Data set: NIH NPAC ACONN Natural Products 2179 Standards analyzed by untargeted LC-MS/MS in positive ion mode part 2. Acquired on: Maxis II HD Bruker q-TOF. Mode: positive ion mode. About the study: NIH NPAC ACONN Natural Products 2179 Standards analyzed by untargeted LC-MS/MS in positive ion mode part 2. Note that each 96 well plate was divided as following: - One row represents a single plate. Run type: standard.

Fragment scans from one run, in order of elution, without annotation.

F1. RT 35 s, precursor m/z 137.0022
idx,m/z,int
1,77.987,38
2,79.020,55
3,86.004,91
4,86.993,844
5,87.996,120
6,95.010,999
7,95.998,460
8,96.957,41
9,96.998,211
10,97.996,43
11,104.014,586
12,105.003,48
13,116.007,123
14,120.965,139

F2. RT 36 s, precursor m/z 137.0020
idx,m/z,int
1,76.997,52
2,77.978,71
3,77.988,75
4,86.992,586
5,95.009,999
6,95.041,60
7,96.000,467
8,96.993,55
9,99.004,58
10,104.014,320
11,105.010,61
12,108.012,40
13,116.005,81
14,117.000,61

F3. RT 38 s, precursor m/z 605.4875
idx,m/z,int
1,137.923,47
2,152.947,328
3,155.935,191
4,168.965,83
5,170.958,999
6,173.942,101
7,188.967,92
8,433.965,66
9,536.488,52
10,545.493,577
11,545.991,207
12,565.973,70
13,575.494,134
14,575.990,85

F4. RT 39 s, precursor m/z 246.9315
idx,m/z,int
1,90.904,229
2,125.002,270
3,125.972,78
4,140.994,92
5,143.012,506
6,143.984,310
7,153.896,235
8,159.008,999
9,168.918,208
10,168.990,233
11,171.904,302
12,186.929,411
13,187.001,413
14,189.916,161

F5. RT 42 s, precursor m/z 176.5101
idx,m/z,int
1,76.999,75
2,77.987,43
3,86.003,347
4,86.993,106
5,95.009,999
6,96.001,144
7,97.004,36
8,99.004,28
9,104.014,456
10,105.012,42
11,106.999,29
12,116.006,242
13,125.011,101
14,146.008,98

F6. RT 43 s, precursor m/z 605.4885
idx,m/z,int
1,137.921,95
2,150.951,113
3,152.946,420
4,155.935,110
5,170.957,999
6,173.945,84
7,188.970,228
8,247.933,87
9,319.930,105
10,545.490,567
11,545.987,176
12,546.494,134
13,565.966,281
14,575.484,105

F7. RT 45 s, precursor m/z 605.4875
idx,m/z,int
1,123.991,120
2,152.948,462
3,155.933,363
4,170.957,999
5,188.971,246
6,247.937,80
7,254.972,120
8,321.934,112
9,545.489,712
10,545.985,141
11,546.487,137
12,547.497,80
13,565.958,161
14,575.491,168

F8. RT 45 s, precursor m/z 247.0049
idx,m/z,int
1,90.901,217
2,108.914,155
3,125.002,209
4,140.996,170
5,143.012,471
6,143.984,409
7,153.895,406
8,159.006,904
9,168.917,257
10,168.993,531
11,171.903,329
12,186.928,999
13,187.003,726
14,189.913,298

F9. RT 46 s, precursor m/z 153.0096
idx,m/z,int
1,78.996,579
2,97.009,999
3,101.015,476
4,104.994,187
5,108.989,240
6,110.017,298
7,118.017,157
8,122.969,143
9,123.006,288
10,132.014,243
11,138.999,267
12,140.980,171
13,141.016,183
14,141.984,217

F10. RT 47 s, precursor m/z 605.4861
idx,m/z,int
1,137.926,101
2,150.952,105
3,152.948,402
4,155.935,200
5,170.958,610
6,171.960,113
7,172.955,86
8,188.969,211
9,536.485,107
10,545.490,999
11,545.981,177
12,565.957,78
13,566.480,87
14,575.489,146

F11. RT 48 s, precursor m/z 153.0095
idx,m/z,int
1,78.997,547
2,88.994,139
3,97.007,999
4,101.017,158
5,104.993,154
6,109.010,177
7,110.017,184
8,118.982,217
9,123.009,251
10,123.161,130
11,138.998,213
12,140.980,360
13,141.015,229
14,141.986,159

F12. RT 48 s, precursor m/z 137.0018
idx,m/z,int
1,77.988,159
2,85.931,51
3,86.004,240
4,86.992,666
5,87.928,54
6,95.009,999
7,95.998,605
8,97.001,94
9,97.994,55
10,100.112,75
11,102.956,79
12,104.014,438
13,108.012,75
14,116.009,140

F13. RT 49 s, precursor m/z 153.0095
idx,m/z,int
1,74.931,101
2,78.993,176
3,79.020,170
4,93.000,106
5,97.007,999
6,101.013,274
7,104.996,261
8,109.013,149
9,110.019,382
10,122.968,107
11,123.009,125
12,132.017,179
13,140.980,286
14,141.017,184

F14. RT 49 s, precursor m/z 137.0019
idx,m/z,int
1,76.997,143
2,77.988,562
3,78.996,142
4,86.001,191
5,86.994,622
6,87.998,129
7,95.009,999
8,95.067,78
9,95.999,624
10,97.004,106
11,97.998,76
12,100.935,89
13,104.014,517
14,125.010,136

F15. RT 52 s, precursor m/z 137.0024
idx,m/z,int
1,70.035,117
2,74.975,66
3,77.975,66
4,77.987,292
5,78.996,77
6,84.958,70
7,86.003,224
8,86.992,961
9,87.987,96
10,95.010,999
11,96.000,397
12,102.946,73
13,104.015,599
14,117.995,104

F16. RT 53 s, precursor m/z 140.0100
idx,m/z,int
1,78.997,279
2,80.024,158
3,90.979,160
4,94.977,164
5,97.007,999
6,99.004,224
7,101.992,287
8,118.018,442
9,122.964,350
10,122.987,122
11,123.007,140
12,124.961,470
13,125.959,211

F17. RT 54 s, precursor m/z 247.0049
idx,m/z,int
1,99.004,160
2,108.916,172
3,125.002,300
4,140.996,455
5,141.017,156
6,143.010,516
7,143.980,420
8,153.893,264
9,159.007,999
10,168.916,549
11,168.989,312
12,171.906,565
13,186.927,906
14,187.002,535

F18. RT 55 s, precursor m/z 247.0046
idx,m/z,int
1,99.003,136
2,125.002,225
3,140.997,282
4,143.012,506
5,143.982,464
6,153.895,408
7,159.007,999
8,168.919,190
9,168.991,232
10,171.905,438
11,186.929,763
12,187.002,768
13,189.914,230
14,204.941,92

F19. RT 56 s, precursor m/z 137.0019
idx,m/z,int
1,69.940,47
2,77.000,94
3,77.987,226
4,78.987,47
5,86.006,172
6,86.912,47
7,86.993,581
8,89.119,89
9,95.009,562
10,95.999,999
11,97.006,81
12,104.014,301
13,109.989,101
14,120.980,53

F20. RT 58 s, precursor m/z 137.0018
idx,m/z,int
1,76.991,63
2,77.988,296
3,78.018,55
4,86.005,364
5,86.991,261
6,87.998,80
7,95.010,999
8,95.999,718
9,97.011,87
10,102.004,82
11,103.997,61
12,104.015,238
13,107.002,68
14,116.003,78

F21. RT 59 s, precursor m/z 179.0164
idx,m/z,int
1,79.020,168
2,91.054,133
3,97.005,151
4,98.994,60
5,101.003,999
6,119.012,101
7,120.943,76
8,134.958,325
9,138.960,107
10,140.012,386
11,142.976,356
12,143.988,140
13,159.007,582
14,174.984,84

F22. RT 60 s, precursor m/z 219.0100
idx,m/z,int
1,97.007,130
2,97.969,49
3,119.932,61
4,121.914,62
5,125.977,83
6,134.957,106
7,140.996,148
8,143.983,384
9,150.953,49
10,152.967,55
11,157.013,91
12,158.956,108
13,159.007,999
14,219.009,131

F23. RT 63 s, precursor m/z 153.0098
idx,m/z,int
1,78.985,66
2,78.996,100
3,97.008,999
4,101.013,118
5,104.959,100
6,104.992,130
7,109.010,137
8,115.019,54
9,118.017,233
10,123.009,56
11,127.028,48
12,139.002,95
13,140.980,122
14,141.019,96

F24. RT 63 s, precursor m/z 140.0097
idx,m/z,int
1,70.941,188
2,78.958,135
3,78.997,330
4,97.009,999
5,99.002,378
6,102.106,262
7,110.931,150
8,118.993,417
9,122.990,146
10,127.002,313

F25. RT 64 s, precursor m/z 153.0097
idx,m/z,int
1,72.938,100
2,78.997,97
3,97.007,999
4,101.014,265
5,104.996,103
6,110.020,78
7,111.016,88
8,118.015,172
9,123.009,159
10,140.958,77
11,140.978,165
12,141.016,188
13,141.988,122
14,142.999,93

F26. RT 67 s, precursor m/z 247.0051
idx,m/z,int
1,90.904,88
2,125.003,102
3,125.977,63
4,140.996,81
5,143.012,416
6,143.983,171
7,153.898,160
8,159.007,999
9,168.916,155
10,168.993,265
11,171.904,297
12,186.929,372
13,187.003,494
14,189.919,68

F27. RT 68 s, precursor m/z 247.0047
idx,m/z,int
1,90.903,92
2,125.002,220
3,140.996,85
4,143.011,477
5,143.982,283
6,153.893,349
7,159.007,999
8,168.917,334
9,168.992,167
10,171.904,344
11,173.907,67
12,186.927,545
13,187.002,345
14,189.914,145

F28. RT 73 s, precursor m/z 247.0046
idx,m/z,int
1,90.903,193
2,125.000,297
3,140.998,170
4,143.011,370
5,143.965,116
6,143.984,233
7,153.894,103
8,159.007,999
9,168.919,335
10,168.993,94
11,171.907,398
12,186.928,523
13,187.002,602
14,189.915,152

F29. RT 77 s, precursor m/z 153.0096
idx,m/z,int
1,78.995,156
2,79.021,126
3,96.956,128
4,97.008,999
5,101.014,110
6,104.997,268
7,118.018,156
8,118.985,119
9,123.003,158
10,139.003,145
11,140.978,419
12,141.017,155
13,141.987,230
14,153.012,110

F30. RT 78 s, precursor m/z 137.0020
idx,m/z,int
1,72.980,100
2,78.011,90
3,86.005,49
4,86.994,774
5,90.996,32
6,95.009,999
7,95.999,589
8,97.004,226
9,97.041,65
10,99.003,130
11,104.017,99
12,105.021,144
13,109.985,80
14,119.083,61

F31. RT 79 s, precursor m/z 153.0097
idx,m/z,int
1,78.998,323
2,88.989,301
3,91.991,112
4,97.008,999
5,101.013,333
6,102.949,112
7,110.019,245
8,111.021,104
9,118.016,119
10,140.009,140
11,140.982,216
12,141.016,196
13,141.990,176
14,143.003,157

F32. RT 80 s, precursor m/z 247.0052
idx,m/z,int
1,90.903,104
2,98.999,74
3,125.000,134
4,126.928,83
5,140.995,171
6,143.013,441
7,143.982,200
8,153.891,139
9,159.008,999
10,168.916,223
11,168.991,176
12,171.904,270
13,186.928,418
14,187.002,579

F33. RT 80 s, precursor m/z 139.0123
idx,m/z,int
1,78.996,513
2,79.022,191
3,86.995,73
4,88.963,55
5,88.992,172
6,90.979,77
7,95.997,58
8,97.007,999
9,104.015,71
10,104.956,72
11,118.019,64
12,122.971,171
13,123.001,67
14,127.005,53

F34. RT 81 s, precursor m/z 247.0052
idx,m/z,int
1,90.899,87
2,125.001,131
3,125.972,76
4,126.923,76
5,140.996,238
6,143.013,626
7,143.983,504
8,153.895,248
9,159.008,999
10,168.918,348
11,168.990,309
12,171.904,438
13,186.927,374
14,187.002,866

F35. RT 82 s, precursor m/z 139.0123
idx,m/z,int
1,78.993,492
2,79.999,114
3,88.992,254
4,95.996,123
5,97.007,999
6,98.955,166
7,99.007,223
8,106.908,145
9,108.992,132
10,109.956,127
11,123.973,140
12,123.988,135
13,124.958,101
14,134.988,104

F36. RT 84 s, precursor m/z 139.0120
idx,m/z,int
1,78.997,265
2,79.020,560
3,86.992,324
4,95.008,222
5,95.991,310
6,97.008,999
7,102.995,158
8,104.958,153
9,108.981,141
10,109.978,136
11,110.009,318
12,122.969,185
13,123.974,557
14,124.979,173

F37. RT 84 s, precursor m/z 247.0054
idx,m/z,int
1,90.903,216
2,125.001,338
3,127.989,97
4,140.995,171
5,143.011,366
6,143.982,321
7,153.895,194
8,159.007,999
9,166.996,92
10,168.915,199
11,168.992,466
12,171.907,228
13,186.927,382
14,187.002,654

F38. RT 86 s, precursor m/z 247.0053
idx,m/z,int
1,90.902,239
2,108.913,140
3,125.001,243
4,140.997,256
5,143.012,557
6,143.983,550
7,153.894,308
8,159.008,914
9,168.915,160
10,168.993,418
11,171.904,649
12,186.927,585
13,187.003,999
14,189.912,113

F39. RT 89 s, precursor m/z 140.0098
idx,m/z,int
1,78.999,532
2,79.021,428
3,80.939,538
4,97.007,999
5,99.010,663
6,101.018,535
7,104.961,300
8,116.963,274
9,117.013,380
10,117.965,378
11,122.972,770
12,124.963,708
13,125.006,660
14,126.978,256

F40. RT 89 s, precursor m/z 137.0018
idx,m/z,int
1,77.988,184
2,80.009,95
3,86.003,151
4,86.992,587
5,87.927,113
6,95.010,999
7,96.000,512
8,97.005,63
9,98.987,78
10,99.007,71
11,104.015,590
12,107.991,127
13,108.007,88
14,116.003,64

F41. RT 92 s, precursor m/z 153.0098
idx,m/z,int
1,78.996,650
2,79.019,129
3,88.968,131
4,97.004,999
5,104.958,123
6,104.994,151
7,110.020,221
8,114.007,137
9,118.016,153
10,123.009,263
11,126.981,109
12,134.945,92
13,140.981,424
14,141.019,297

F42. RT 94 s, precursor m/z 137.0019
idx,m/z,int
1,77.987,104
2,78.019,65
3,86.003,200
4,86.993,716
5,95.008,999
6,95.976,74
7,95.997,900
8,97.006,96
9,99.009,76
10,104.014,688
11,107.007,55
12,109.989,118
13,118.995,67
14,125.011,67

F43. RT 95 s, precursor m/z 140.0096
idx,m/z,int
1,78.998,800
2,94.040,268
3,96.988,219
4,97.007,999
5,99.004,516
6,116.965,257
7,118.996,426
8,122.964,805
9,124.955,545
10,124.969,619

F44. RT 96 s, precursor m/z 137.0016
idx,m/z,int
1,70.979,77
2,77.986,177
3,86.002,233
4,86.992,762
5,87.987,88
6,95.009,999
7,95.998,839
8,97.001,98
9,99.978,103
10,104.015,216
11,107.003,173
12,108.014,82
13,116.003,286
14,120.962,159

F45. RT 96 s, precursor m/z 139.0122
idx,m/z,int
1,69.980,51
2,77.990,75
3,78.994,107
4,80.004,57
5,87.950,55
6,88.990,51
7,97.008,999
8,115.016,102
9,118.015,143
10,118.986,42
11,119.010,44
12,122.968,124
13,125.975,49
14,135.941,45

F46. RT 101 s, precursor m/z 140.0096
idx,m/z,int
1,78.996,193
2,80.995,265
3,97.008,999
4,99.006,852
5,101.992,290
6,106.990,301
7,110.124,254
8,114.989,242
9,122.964,244
10,122.991,174
11,124.967,320
12,125.002,188
13,125.969,664
14,129.947,326

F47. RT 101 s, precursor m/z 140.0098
idx,m/z,int
1,76.961,285
2,79.999,192
3,80.991,263
4,86.993,325
5,88.995,292
6,89.992,271
7,90.971,170
8,97.008,999
9,99.005,897
10,110.986,300
11,124.966,786

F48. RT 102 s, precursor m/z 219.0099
idx,m/z,int
1,72.935,95
2,97.007,112
3,122.987,82
4,129.029,81
5,134.958,239
6,137.062,116
7,137.947,67
8,140.997,110
9,143.928,80
10,143.983,572
11,145.982,70
12,158.953,138
13,159.009,999
14,201.001,139

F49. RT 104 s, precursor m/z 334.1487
idx,m/z,int
1,79.020,88
2,94.041,86
3,119.966,68
4,122.035,215
5,133.961,73
6,134.956,611
7,137.060,999
8,138.063,51
9,152.967,570
10,158.950,50
11,178.949,266
12,196.960,477
13,255.969,68
14,256.956,83

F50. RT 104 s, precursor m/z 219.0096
idx,m/z,int
1,79.022,55
2,97.008,60
3,99.004,48
4,134.955,135
5,140.997,119
6,143.983,271
7,145.982,84
8,157.017,62
9,158.950,79
10,159.008,999
11,160.008,49
12,196.958,61
13,201.000,56
14,219.008,102

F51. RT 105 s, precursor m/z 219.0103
idx,m/z,int
1,80.992,58
2,92.058,63
3,97.008,108
4,140.999,280
5,141.986,53
6,143.932,66
7,143.983,985
8,145.980,73
9,152.965,94
10,157.013,94
11,159.007,999
12,160.940,88
13,174.990,69
14,219.010,86

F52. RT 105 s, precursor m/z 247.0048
idx,m/z,int
1,90.904,274
2,108.913,156
3,109.977,98
4,125.001,334
5,140.998,290
6,143.012,614
7,143.982,212
8,153.895,282
9,159.007,999
10,168.992,636
11,171.903,461
12,186.928,990
13,187.001,817
14,189.920,161

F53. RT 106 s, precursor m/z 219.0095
idx,m/z,int
1,78.997,85
2,99.005,71
3,107.963,31
4,110.999,30
5,122.987,35
6,134.959,35
7,136.957,30
8,140.998,249
9,143.983,262
10,144.988,24
11,152.968,81
12,158.954,29
13,159.007,999
14,219.013,80

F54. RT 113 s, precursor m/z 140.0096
idx,m/z,int
1,78.993,386
2,86.992,999
3,88.992,242
4,93.974,238
5,97.008,918
6,99.001,737
7,102.989,526
8,104.958,264
9,106.953,280
10,110.006,238
11,122.967,552
12,124.966,447
13,129.976,469
14,136.932,288

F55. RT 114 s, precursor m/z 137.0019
idx,m/z,int
1,74.973,40
2,77.988,61
3,78.977,38
4,79.021,51
5,86.003,250
6,86.993,518
7,87.998,61
8,95.010,999
9,95.998,485
10,100.988,41
11,102.953,43
12,104.013,123
13,105.006,71
14,116.005,258

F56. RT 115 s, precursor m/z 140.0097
idx,m/z,int
1,78.995,772
2,80.992,244
3,90.978,129
4,97.006,999
5,99.004,479
6,106.020,214
7,120.989,106
8,122.973,225
9,123.005,119
10,124.964,449
11,124.984,151
12,125.974,256

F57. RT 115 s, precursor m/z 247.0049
idx,m/z,int
1,78.997,136
2,90.903,187
3,108.912,145
4,125.001,286
5,126.922,127
6,143.013,367
7,143.986,253
8,153.894,293
9,159.007,999
10,168.917,310
11,168.992,381
12,171.906,734
13,186.927,866
14,187.003,676

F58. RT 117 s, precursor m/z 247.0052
idx,m/z,int
1,90.901,166
2,125.002,229
3,140.997,166
4,143.012,372
5,143.980,370
6,153.896,388
7,159.008,999
8,168.919,358
9,168.991,309
10,171.904,507
11,185.974,87
12,186.929,786
13,187.002,838
14,189.921,115

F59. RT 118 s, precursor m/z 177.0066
idx,m/z,int
1,77.989,72
2,78.994,81
3,86.004,401
4,86.994,234
5,87.996,84
6,95.009,999
7,96.007,450
8,97.003,70
9,104.014,660
10,109.991,74
11,116.006,279
12,117.006,235
13,118.002,110
14,125.011,131

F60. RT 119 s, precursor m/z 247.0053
idx,m/z,int
1,90.901,142
2,108.913,154
3,125.001,167
4,140.998,165
5,143.011,430
6,143.982,215
7,153.894,375
8,159.008,999
9,168.917,283
10,168.991,345
11,171.906,511
12,186.928,608
13,187.001,452
14,189.919,108

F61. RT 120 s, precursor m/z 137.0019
idx,m/z,int
1,76.997,91
2,77.988,290
3,86.001,180
4,86.993,999
5,87.995,56
6,95.010,764
7,95.998,808
8,104.014,457
9,108.012,89
10,109.007,62
11,116.007,135
12,116.997,56
13,117.991,63
14,125.009,180

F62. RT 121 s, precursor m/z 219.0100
idx,m/z,int
1,78.997,65
2,79.019,62
3,99.005,93
4,125.973,135
5,134.957,94
6,140.996,117
7,142.974,83
8,143.929,124
9,143.983,881
10,159.007,999
11,160.006,49
12,182.026,66
13,201.001,64
14,219.009,52

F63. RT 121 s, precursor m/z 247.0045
idx,m/z,int
1,108.914,47
2,125.003,91
3,140.999,74
4,143.011,358
5,143.984,271
6,153.894,207
7,159.007,999
8,168.918,264
9,168.993,199
10,171.904,455
11,171.972,43
12,186.930,495
13,187.003,516
14,189.914,113

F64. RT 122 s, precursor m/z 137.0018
idx,m/z,int
1,72.988,69
2,76.998,95
3,77.987,206
4,78.993,101
5,86.003,419
6,86.993,999
7,87.926,87
8,87.998,88
9,95.008,756
10,95.998,760
11,97.007,127
12,99.005,60
13,104.014,436
14,108.011,70

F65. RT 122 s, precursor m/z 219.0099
idx,m/z,int
1,99.001,53
2,107.995,40
3,122.978,40
4,125.975,60
5,134.955,189
6,139.001,35
7,140.997,217
8,143.928,51
9,143.984,385
10,144.989,34
11,152.964,35
12,158.980,52
13,159.007,999
14,219.012,125

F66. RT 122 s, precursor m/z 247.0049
idx,m/z,int
1,108.912,92
2,125.001,173
3,125.972,71
4,126.924,101
5,140.997,211
6,143.012,433
7,143.984,636
8,153.894,295
9,159.007,999
10,168.917,343
11,168.990,316
12,171.903,488
13,186.928,592
14,187.002,699

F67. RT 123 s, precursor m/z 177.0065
idx,m/z,int
1,77.993,93
2,86.001,266
3,86.994,178
4,88.000,84
5,95.009,999
6,96.007,161
7,97.000,91
8,104.014,676
9,105.010,203
10,116.006,300
11,117.003,265
12,117.999,95
13,125.012,96
14,126.009,96

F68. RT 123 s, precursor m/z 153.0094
idx,m/z,int
1,74.926,203
2,78.995,810
3,96.988,409
4,97.008,999
5,101.013,614
6,104.995,391
7,110.019,717
8,114.005,286
9,115.017,256
10,122.974,211
11,123.007,370
12,140.981,412
13,141.017,668
14,141.988,347

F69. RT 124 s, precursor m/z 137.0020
idx,m/z,int
1,77.988,192
2,80.011,46
3,86.004,226
4,86.969,123
5,86.993,839
6,95.008,999
7,95.999,872
8,97.003,105
9,101.007,48
10,104.014,485
11,106.999,75
12,116.004,102
13,117.001,85
14,125.011,150

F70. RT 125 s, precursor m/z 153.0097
idx,m/z,int
1,72.936,88
2,78.996,370
3,79.022,200
4,88.990,122
5,90.980,77
6,97.006,999
7,101.011,164
8,104.995,133
9,110.021,144
10,118.017,157
11,122.974,132
12,140.981,304
13,141.016,229
14,141.987,74

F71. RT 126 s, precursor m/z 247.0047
idx,m/z,int
1,90.903,198
2,125.000,113
3,140.997,128
4,143.012,438
5,143.983,152
6,153.895,302
7,159.008,999
8,168.917,287
9,168.993,185
10,171.904,351
11,171.976,51
12,186.928,369
13,187.002,329
14,189.914,168

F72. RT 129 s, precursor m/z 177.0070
idx,m/z,int
1,86.004,524
2,86.992,219
3,87.995,85
4,95.009,999
5,96.006,415
6,97.004,112
7,104.013,647
8,107.000,134
9,108.995,79
10,116.006,254
11,117.004,283
12,125.012,103
13,126.010,127
14,147.005,154

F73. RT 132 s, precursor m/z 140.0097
idx,m/z,int
1,78.997,983
2,88.981,190
3,95.011,598
4,97.007,999
5,97.993,337
6,99.002,707
7,104.960,183
8,109.013,282
9,110.009,734
10,117.015,634
11,119.013,248
12,122.949,253
13,124.968,927
14,125.973,205

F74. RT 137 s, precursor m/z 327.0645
idx,m/z,int
1,91.054,459
2,98.975,130
3,119.049,483
4,128.990,208
5,131.048,143
6,146.996,132
7,147.044,999
8,168.990,131
9,173.900,137
10,188.924,235
11,191.911,187
12,219.014,279
13,223.025,178
14,237.026,288

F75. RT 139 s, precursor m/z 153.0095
idx,m/z,int
1,74.928,122
2,78.996,545
3,97.007,999
4,101.010,132
5,104.997,153
6,106.975,116
7,110.020,103
8,118.018,196
9,123.002,191
10,124.008,77
11,124.987,80
12,132.015,126
13,140.985,161
14,141.019,457

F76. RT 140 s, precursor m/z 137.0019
idx,m/z,int
1,74.011,53
2,77.938,75
3,77.988,407
4,80.011,98
5,86.001,298
6,86.993,959
7,87.999,76
8,95.010,999
9,95.999,948
10,97.004,187
11,97.908,65
12,104.014,527
13,107.000,62
14,116.006,266

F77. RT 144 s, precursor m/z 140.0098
idx,m/z,int
1,80.993,146
2,88.991,128
3,97.006,999
4,99.003,527
5,101.991,255
6,104.959,287
7,106.964,185
8,110.011,203
9,110.986,165
10,117.014,253
11,124.962,461
12,127.987,120
13,128.999,118

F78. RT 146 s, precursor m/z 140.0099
idx,m/z,int
1,78.990,265
2,80.992,308
3,81.017,203
4,97.009,999
5,99.007,860
6,108.970,147
7,110.010,170
8,118.991,150
9,124.966,325
10,125.002,236
11,129.959,129
12,140.012,151

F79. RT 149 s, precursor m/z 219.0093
idx,m/z,int
1,79.021,33
2,99.006,58
3,125.972,82
4,129.052,35
5,134.958,52
6,138.951,38
7,140.997,86
8,143.982,374
9,152.966,50
10,158.951,42
11,159.007,999
12,168.952,45
13,200.996,37
14,219.010,156

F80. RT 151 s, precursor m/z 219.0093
idx,m/z,int
1,89.927,39
2,97.006,79
3,99.003,100
4,101.006,32
5,123.104,34
6,125.972,88
7,134.957,90
8,140.997,125
9,143.984,457
10,152.972,57
11,158.958,31
12,159.007,999
13,161.002,44
14,219.008,38

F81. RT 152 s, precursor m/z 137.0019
idx,m/z,int
1,71.008,84
2,74.011,97
3,77.985,317
4,86.003,482
5,86.993,847
6,87.995,111
7,89.983,54
8,95.009,999
9,95.033,63
10,95.998,674
11,102.000,55
12,104.015,790
13,108.010,74
14,125.009,120

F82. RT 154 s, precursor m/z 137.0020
idx,m/z,int
1,73.981,51
2,77.003,56
3,77.988,211
4,85.980,56
5,86.992,999
6,87.879,61
7,87.930,53
8,87.997,83
9,95.009,556
10,95.999,419
11,97.002,86
12,104.015,585
13,105.003,105
14,116.006,401

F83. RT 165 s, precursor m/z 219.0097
idx,m/z,int
1,96.998,44
2,99.004,130
3,122.987,68
4,125.972,78
5,134.946,54
6,136.933,54
7,140.998,128
8,143.983,517
9,152.968,78
10,158.955,70
11,159.008,999
12,160.961,45
13,201.000,100
14,219.013,201

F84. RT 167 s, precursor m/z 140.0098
idx,m/z,int
1,78.996,334
2,79.014,234
3,80.992,199
4,99.004,999
5,100.004,105
6,105.944,120
7,110.010,285
8,110.988,218
9,117.000,268
10,122.961,192
11,124.968,671
12,127.099,113

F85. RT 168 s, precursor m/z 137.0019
idx,m/z,int
1,76.997,68
2,77.964,48
3,77.986,199
4,86.003,411
5,86.992,727
6,87.909,46
7,87.999,45
8,95.009,999
9,95.999,944
10,96.997,122
11,98.003,42
12,104.014,715
13,116.003,57
14,125.009,97

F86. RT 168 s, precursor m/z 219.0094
idx,m/z,int
1,78.996,30
2,86.004,27
3,99.004,33
4,108.957,37
5,134.957,50
6,140.997,160
7,143.984,226
8,145.968,27
9,145.983,40
10,158.955,48
11,159.007,999
12,160.006,32
13,176.971,31
14,200.993,79

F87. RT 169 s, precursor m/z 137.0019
idx,m/z,int
1,76.999,110
2,77.989,372
3,86.003,359
4,86.992,895
5,87.097,39
6,87.929,45
7,87.996,58
8,88.059,41
9,95.008,999
10,95.999,913
11,97.003,44
12,104.015,578
13,116.006,149
14,125.012,126

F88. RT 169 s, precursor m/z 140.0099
idx,m/z,int
1,78.994,139
2,80.995,408
3,87.988,325
4,88.991,644
5,97.006,525
6,99.003,999
7,115.015,257
8,122.020,364
9,124.972,302
10,125.004,392

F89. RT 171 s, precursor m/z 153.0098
idx,m/z,int
1,74.927,92
2,78.995,184
3,97.009,999
4,101.022,151
5,105.999,84
6,109.012,107
7,110.020,279
8,110.958,94
9,118.014,90
10,132.014,90
11,137.926,346
12,137.961,88
13,138.997,126
14,141.980,233

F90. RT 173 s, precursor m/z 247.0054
idx,m/z,int
1,90.903,293
2,125.001,311
3,140.998,250
4,143.013,411
5,143.983,331
6,153.894,421
7,159.006,786
8,168.918,267
9,168.993,504
10,171.906,721
11,186.927,999
12,187.003,505
13,189.919,151
14,204.937,148

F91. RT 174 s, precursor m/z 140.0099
idx,m/z,int
1,78.996,383
2,79.020,664
3,80.991,726
4,90.976,564
5,97.007,875
6,99.002,999
7,100.105,278
8,109.011,424
9,109.977,335
10,110.982,227
11,124.969,554
12,137.011,356
13,137.948,478
